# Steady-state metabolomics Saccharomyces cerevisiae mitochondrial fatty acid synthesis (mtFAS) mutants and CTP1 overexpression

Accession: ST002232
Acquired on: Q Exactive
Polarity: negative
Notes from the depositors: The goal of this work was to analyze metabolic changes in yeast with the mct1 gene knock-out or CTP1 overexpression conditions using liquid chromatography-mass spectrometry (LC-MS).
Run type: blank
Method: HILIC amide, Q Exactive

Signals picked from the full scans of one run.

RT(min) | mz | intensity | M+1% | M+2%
16.35 | 134.895 | 9.0e6 | - | -
16.35 | 236.953 | 4.1e6 | - | -
16.35 | 272.883 | 3.0e6 | - | -
16.35 | 195.906 | 3.0e6 | 10 | -
16.35 | 136.892 | 2.8e6 | - | -
16.38 | 134.895 | 6.9e6 | - | -
16.38 | 236.953 | 3.3e6 | - | -
16.38 | 272.883 | 3.0e6 | - | -
16.38 | 195.906 | 2.6e6 | 9 | -
16.45 | 134.895 | 6.6e6 | - | -
16.45 | 236.953 | 2.7e6 | - | -
16.53 | 272.883 | 2.9e6 | - | -
16.53 | 195.906 | 2.8e6 | 9 | 1
16.69 | 134.895 | 5.3e6 | - | -
16.69 | 236.953 | 2.5e6 | - | -
16.78 | 134.895 | 6.5e6 | - | -
16.78 | 236.953 | 3.6e6 | - | -
16.78 | 195.906 | 2.9e6 | 9 | 3
16.78 | 272.883 | 2.8e6 | - | -
17.16 | 134.895 | 5.6e6 | - | -
17.20 | 236.953 | 2.9e6 | - | -
17.20 | 272.883 | 2.9e6 | - | -
17.20 | 195.906 | 2.5e6 | 9 | -
17.33 | 236.953 | 4.2e6 | - | -
17.40 | 272.883 | 3.0e6 | - | -
17.49 | 134.895 | 7.9e6 | - | -
17.49 | 136.892 | 2.3e6 | - | -
17.49 | 272.883 | 3.8e6 | - | -
17.49 | 236.953 | 3.7e6 | - | -
17.49 | 195.906 | 3.4e6 | 9 | -
17.49 | 75.009 | 2.2e6 | - | -
17.74 | 75.009 | 2.3e6 | - | -
17.76 | 134.895 | 8.2e6 | 1 | 32
17.76 | 272.883 | 4.3e6 | - | -
17.76 | 195.906 | 3.4e6 | 8 | 3
17.76 | 236.953 | 3.4e6 | - | -
17.76 | 240.871 | 3.1e6 | - | -
17.92 | 236.953 | 3.5e6 | - | -
17.93 | 272.883 | 4.1e6 | - | -
17.93 | 195.906 | 3.7e6 | 8 | -
17.97 | 75.009 | 2.2e6 | - | -
18.05 | 116.929 | 7.4e6 | - | -
18.13 | 75.009 | 2.3e6 | - | -
18.29 | 236.953 | 4.3e6 | - | -
18.29 | 195.906 | 4.0e6 | - | -
18.35 | 75.009 | 2.5e6 | 2 | -
18.50 | 134.895 | 8.1e6 | - | -
18.50 | 272.883 | 5.6e6 | - | -
18.50 | 195.906 | 4.8e6 | 9 | 3
18.50 | 236.953 | 4.2e6 | - | -
18.50 | 136.892 | 2.4e6 | - | -
18.54 | 134.895 | 6.0e6 | 1 | 30
18.60 | 272.883 | 4.6e6 | - | -
18.60 | 195.906 | 3.8e6 | - | -
18.63 | 75.009 | 2.4e6 | 2 | -
18.69 | 116.929 | 6.3e6 | - | -
18.79 | 236.953 | 2.3e6 | - | -
19.09 | 116.929 | 9.5e6 | - | -
